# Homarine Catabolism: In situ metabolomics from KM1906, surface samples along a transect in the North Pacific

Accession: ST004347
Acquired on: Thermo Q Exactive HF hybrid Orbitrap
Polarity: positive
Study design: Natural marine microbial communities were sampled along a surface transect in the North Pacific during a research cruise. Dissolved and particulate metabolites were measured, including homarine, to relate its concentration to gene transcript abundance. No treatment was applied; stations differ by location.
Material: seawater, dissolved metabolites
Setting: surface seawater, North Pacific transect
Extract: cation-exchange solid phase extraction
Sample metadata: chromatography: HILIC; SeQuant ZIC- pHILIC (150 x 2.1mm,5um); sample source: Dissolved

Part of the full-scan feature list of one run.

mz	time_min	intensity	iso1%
289.248	17.07	1.5e4	-
506.853	17.12	1.9e4	-
227.573	17.13	1.6e4	-
335.978	17.17	2.4e4	-
126.092	17.20	1.5e4	-
124.041	17.23	1.6e4	-
186.185	17.24	1.6e4	-
162.907	17.26	1.5e4	-
297.961	17.28	1.6e4	-
124.041	17.29	2.0e4	-
115.076	17.31	1.9e4	-
404.859	17.32	2.2e4	-
77.039	17.34	2.9e4	-
304.937	17.39	2.4e4	-
165.068	17.40	1.5e4	-
129.091	17.40	1.5e4	-
170.154	17.40	1.5e4	-
284.295	17.42	1.8e4	-
338.870	17.43	2.0e4	-
70.041	17.45	2.9e4	-
107.061	17.45	1.8e4	-
314.147	17.45	1.6e4	-
130.958	17.45	1.5e4	-
175.054	17.45	1.4e4	-
97.051	17.47	2.7e4	-
137.057	17.47	2.0e4	-
460.855	17.47	1.5e4	-
109.065	17.48	1.8e4	-
113.046	17.48	1.7e4	-
241.059	17.48	1.6e4	-
135.067	17.48	1.6e4	-
299.943	17.48	1.6e4	-
176.962	17.48	1.5e4	-
72.045	17.48	1.5e4	-
189.114	17.48	1.4e4	-
101.080	17.50	1.8e4	-
100.025	17.51	1.4e4	-
229.199	17.51	1.4e4	-
240.919	17.53	4.6e4	-
129.957	17.53	2.2e4	-
351.938	17.53	2.2e4	-
217.950	17.53	2.1e4	-
294.973	17.53	1.9e4	-
142.996	17.53	1.9e4	-
107.967	17.53	1.6e4	-
66.035	17.53	1.4e4	-
198.944	17.53	1.4e4	-
399.891	17.54	6.4e4	-
136.950	17.54	5.2e4	-
344.892	17.54	3.1e4	-
380.896	17.54	1.9e4	-
374.904	17.54	1.5e4	-
178.123	17.54	1.5e4	-
141.984	17.54	1.4e4	-
300.885	17.56	4.3e4	-
186.953	17.56	2.5e4	-
218.896	17.56	1.9e4	-
480.858	17.56	1.9e4	-
127.087	17.56	1.8e4	-
213.077	17.56	1.5e4	-
61.049	17.56	1.5e4	-
210.197	17.56	1.5e4	-
218.936	17.57	6.2e4	-
402.885	17.57	3.6e4	-
275.928	17.57	2.7e4	-
208.935	17.57	2.5e4	-
277.098	17.57	2.1e4	-
109.076	17.57	1.9e4	-
200.968	17.57	1.8e4	-
214.984	17.57	1.7e4	-
298.903	17.57	1.7e4	-
206.140	17.57	1.5e4	-
268.893	17.59	4.7e4	-
120.973	17.59	3.6e4	-
296.918	17.59	2.9e4	-
315.921	17.59	2.4e4	-
100.040	17.59	2.1e4	-
274.894	17.59	2.0e4	-
100.051	17.59	1.7e4	-
279.903	17.59	1.6e4	-
212.936	17.59	1.6e4	-
182.027	17.59	1.5e4	-
452.881	17.61	3.1e4	-
274.910	17.61	2.5e4	-
418.896	17.61	1.7e4	-
77.039	17.62	3.8e4	-
252.046	17.62	1.5e4	-
170.154	17.62	1.4e4	-
239.932	17.64	1.9e4	-
274.937	17.64	1.4e4	-
122.007	17.65	3.8e4	-
78.956	17.65	3.7e4	-
375.938	17.65	2.4e4	-
280.900	17.65	1.8e4	-
140.959	17.67	5.0e4	-
124.041	17.67	2.2e4	-
360.181	17.67	1.5e4	-
166.144	17.67	1.5e4	-
105.070	17.67	1.4e4	-
242.907	17.68	2.9e4	-
186.912	17.68	2.8e4	-
378.863	17.68	2.1e4	-
136.076	17.68	1.4e4	-
186.944	17.70	3.7e4	-
250.051	17.70	2.7e4	-
106.972	17.70	2.0e4	-
202.933	17.70	1.8e4	-
207.018	17.70	1.7e4	-
180.940	17.70	1.6e4	-
111.039	17.70	1.5e4	-
193.002	17.72	2.1e4	-
191.128	17.72	1.9e4	-
73.077	17.72	1.9e4	-
227.574	17.72	1.8e4	-
151.097	17.72	1.5e4	-
129.091	17.76	1.5e4	-
218.984	17.78	1.6e4	-
363.844	17.81	3.5e4	-
249.185	17.81	1.8e4	-
384.830	17.83	3.5e4	-
322.826	17.83	3.3e4	-
366.911	17.83	2.9e4	-
303.903	17.83	2.3e4	-
169.086	17.83	1.8e4	-
93.070	17.83	1.8e4	-
320.929	17.83	1.7e4	-
447.826	17.83	1.6e4	-
569.828	17.84	4.9e4	-
344.929	17.84	3.9e4	-
591.809	17.84	1.9e4	-
239.128	17.84	1.7e4	-
439.884	17.84	1.7e4	-
261.143	17.84	1.4e4	-
597.792	17.86	5.5e4	-
341.862	17.86	5.4e4	-
516.864	17.86	4.3e4	-
624.728	17.86	3.1e4	-
495.849	17.86	2.5e4	-
302.991	17.86	2.4e4	-
425.856	17.86	2.3e4	-
337.890	17.86	2.3e4	-
148.112	17.86	1.6e4	-
803.677	17.87	5.0e4	-
592.836	17.87	4.7e4	-
581.761	17.87	3.5e4	-
352.937	17.87	3.4e4	-
808.631	17.87	3.4e4	-
423.915	17.87	2.9e4	-
562.720	17.87	2.7e4	-
579.781	17.87	2.2e4	-
404.871	17.87	2.2e4	-
212.165	17.87	2.0e4	-
125.096	17.87	1.9e4	-
139.075	17.87	1.6e4	-
584.702	17.87	1.5e4	-
211.097	17.87	1.5e4	-
264.893	17.89	4.1e4	-
531.885	17.89	3.0e4	-
276.964	17.89	2.2e4	-
490.894	17.89	1.9e4	-
764.670	17.89	1.7e4	-
809.728	17.89	1.7e4	-
314.147	17.89	1.6e4	-
619.773	17.89	1.6e4	-
552.806	17.89	1.5e4	-
178.123	17.89	1.4e4	-
564.872	17.89	1.4e4	-
771.784	17.90	6.1e4	-
781.695	17.90	5.6e4	-
547.846	17.90	5.2e4	-
574.826	17.90	3.4e4	-
535.780	17.90	3.4e4	-
258.930	17.90	3.3e4	-
521.819	17.90	3.2e4	53
517.862	17.90	2.3e4	-
359.872	17.90	2.2e4	-
143.011	17.90	1.7e4	-
113.060	17.90	1.7e4	-
171.102	17.90	1.7e4	-
255.116	17.90	1.6e4	-
195.088	17.90	1.6e4	-
575.809	17.90	1.5e4	-
111.117	17.90	1.5e4	-
798.722	17.92	6.7e4	-
298.959	17.92	6.4e4	-
788.811	17.92	5.1e4	-
542.890	17.92	5.0e4	-
319.880	17.92	5.0e4	-
602.747	17.92	4.3e4	-
759.713	17.92	3.2e4	-
603.743	17.92	3.0e4	-
590.715	17.92	2.9e4	-
786.651	17.92	2.8e4	-
540.739	17.92	2.5e4	-
562.810	17.92	2.4e4	-
240.142	17.92	2.3e4	-
526.774	17.92	1.9e4	-
539.843	17.92	1.8e4	-
105.034	17.92	1.8e4	-
109.065	17.92	1.6e4	-
576.806	17.93	4.3e4	-
400.900	17.93	2.4e4	-
557.762	17.93	2.2e4	-
325.885	17.93	2.2e4	-
111.081	17.93	1.8e4	-
124.097	17.93	1.8e4	-
404.830	17.93	1.7e4	-
357.892	17.95	3.5e4	-
198.185	17.97	2.2e4	-
309.041	17.97	1.9e4	-
227.570	17.97	1.8e4	-
74.061	17.98	6.2e4	-
73.040	17.98	1.9e4	-
286.874	18.00	2.3e4	-
520.355	18.00	2.3e4	-
544.799	18.00	2.2e4	-
344.808	18.00	1.8e4	-
625.725	18.00	1.6e4	-
385.924	18.00	1.5e4	-
480.818	18.01	2.8e4	-
640.787	18.01	2.1e4	52
368.827	18.01	1.9e4	-
619.802	18.01	1.6e4	-
139.050	18.01	1.4e4	-
584.791	18.03	2.3e4	-
381.854	18.03	2.3e4	-
403.874	18.03	1.9e4	-
108.045	18.03	1.5e4	-
93.070	18.03	1.4e4	-
61.049	18.05	1.5e4	-
369.861	18.06	2.7e4	-
662.769	18.06	2.3e4	-
464.796	18.06	1.6e4	-
71.050	18.06	1.6e4	-
206.140	18.08	1.6e4	-
309.041	18.11	1.5e4	-
502.801	18.11	1.5e4	-
151.097	18.12	1.5e4	-
211.097	18.14	1.7e4	-
82.053	18.14	1.6e4	-
462.147	18.14	1.5e4	-
398.913	18.16	2.4e4	-
197.154	18.16	1.5e4	-
435.951	18.16	1.4e4	-
165.068	18.17	1.6e4	-
228.105	18.19	1.6e4	-
141.983	18.20	1.4e4	-
208.127	18.22	1.6e4	-
280.163	18.22	1.5e4	-
266.915	18.24	1.7e4	-
124.041	18.25	2.2e4	-
392.960	18.25	2.0e4	-
440.906	18.27	1.8e4	-
130.958	18.27	1.5e4	-
395.920	18.28	3.5e4	-
552.871	18.28	1.9e4	-
229.199	18.28	1.5e4	-
156.077	18.28	1.4e4	-
249.185	18.30	1.4e4	-
484.836	18.31	2.1e4	-
323.910	18.31	1.6e4	-
202.144	18.31	1.6e4	-
381.880	18.31	1.5e4	-
421.828	18.33	1.7e4	-
442.814	18.35	2.8e4	-
464.796	18.35	2.1e4	-
416.874	18.35	1.5e4	-
415.877	18.36	2.0e4	-
339.904	18.36	1.5e4	-
405.863	18.36	1.5e4	-
437.859	18.36	1.4e4	-
408.800	18.38	4.7e4	-
462.855	18.38	2.9e4	-
365.931	18.38	1.8e4	-
409.895	18.38	1.7e4	-
399.846	18.39	2.6e4	-
420.832	18.41	2.6e4	-
430.783	18.41	2.3e4	-
111.040	18.41	1.6e4	-
387.912	18.43	2.7e4	-
380.811	18.44	1.5e4	-
89.060	18.49	2.0e4	-
185.117	18.49	1.7e4	-
421.873	18.50	1.7e4	-
151.097	18.50	1.6e4	-
186.185	18.52	1.9e4	-
135.067	18.55	2.6e4	-
124.041	18.55	2.2e4	-
144.081	18.55	2.0e4	-
110.060	18.55	1.9e4	-
480.857	18.55	1.9e4	-
117.103	18.55	1.9e4	-
120.056	18.57	4.5e4	-
85.052	18.57	4.4e4	-
123.056	18.57	3.1e4	-
97.051	18.57	2.5e4	-
214.984	18.57	2.3e4	-
113.046	18.57	2.2e4	-
70.041	18.57	2.2e4	-
127.087	18.57	1.7e4	-
216.160	18.57	1.6e4	-
84.081	18.57	1.4e4	-
96.056	18.58	5.5e4	-
125.082	18.58	2.0e4	-
121.051	18.58	1.8e4	-
191.128	18.58	1.8e4	-
213.078	18.58	1.8e4	-
106.066	18.58	1.7e4	-
370.982	18.58	1.7e4	-
77.039	18.60	3.8e4	-
420.332	18.60	1.7e4	-
252.046	18.60	1.6e4	-
107.061	18.61	2.3e4	-
195.088	18.61	1.7e4	-
172.116	18.61	1.6e4	-
128.082	18.61	1.5e4	-
108.045	18.61	1.5e4	-
211.170	18.61	1.5e4	-
82.053	18.61	1.4e4	-
97.040	18.63	6.3e4	-
475.894	18.63	2.1e4	-
289.249	18.63	1.4e4	-
159.022	18.65	2.1e4	-
309.041	18.65	1.8e4	-
195.122	18.65	1.7e4	-
211.062	18.65	1.5e4	-
401.888	18.66	4.3e4	-
384.403	18.66	2.0e4	-
239.128	18.66	1.9e4	-
100.051	18.66	1.7e4	-
159.065	18.66	1.7e4	-
171.102	18.66	1.7e4	-
75.094	18.66	1.6e4	-
255.116	18.66	1.6e4	-
294.952	18.68	5.0e4	-
261.144	18.68	2.0e4	-
175.119	18.69	2.7e4	-
202.144	18.69	1.9e4	-
229.199	18.69	1.6e4	-
185.154	18.69	1.6e4	-
166.050	18.71	1.6e4	-
469.939	18.72	3.3e4	-
124.041	18.72	2.1e4	-
187.126	18.72	2.0e4	-
213.282	18.72	1.6e4	-
93.045	18.72	1.6e4	-
334.090	18.72	1.6e4	-
316.954	18.72	1.5e4	-
399.891	18.74	5.9e4	-
482.837	18.74	2.3e4	-
276.921	18.74	2.0e4	-
109.065	18.74	1.8e4	-
188.948	18.74	1.7e4	-
140.107	18.74	1.6e4	-
230.916	18.75	3.1e4	-
206.140	18.75	1.8e4	-
164.971	18.75	1.8e4	-
356.280	18.75	1.8e4	-
151.097	18.75	1.6e4	-
174.113	18.75	1.5e4	-
232.114	18.75	1.4e4	-
333.056	18.79	1.9e4	-
148.112	18.79	1.8e4	-
115.076	18.79	1.6e4	-
381.881	18.80	1.6e4	-
104.107	18.82	1.6e4	-
73.077	18.83	1.7e4	-
128.093	18.83	1.5e4	-
474.894	18.85	6.5e4	-
323.910	18.85	1.7e4	-
311.945	18.85	1.4e4	-
343.896	18.85	1.4e4	-
172.153	18.86	2.3e4	-
416.862	18.86	1.7e4	-
123.081	18.86	1.5e4	-
480.858	18.88	1.7e4	-
236.898	18.88	1.5e4	-
456.883	18.90	2.0e4	-
112.087	18.90	1.9e4	-
300.977	18.90	1.4e4	-
143.011	18.93	1.9e4	-
240.142	18.94	1.8e4	-
261.144	18.94	1.5e4	-
169.086	18.94	1.5e4	-
178.123	18.94	1.4e4	-
128.107	18.96	2.1e4	-
140.107	18.97	1.6e4	-
186.953	18.99	3.7e4	-
104.107	18.99	1.7e4	-
103.051	18.99	1.5e4	-
172.116	19.01	1.6e4	-
193.002	19.02	2.3e4	-
211.097	19.02	1.5e4	-
373.947	19.04	1.4e4	-
457.879	19.05	2.6e4	-
473.898	19.05	1.9e4	-
75.094	19.05	1.6e4	-
208.935	19.07	3.7e4	-
252.046	19.07	1.9e4	-
93.070	19.07	1.7e4	-
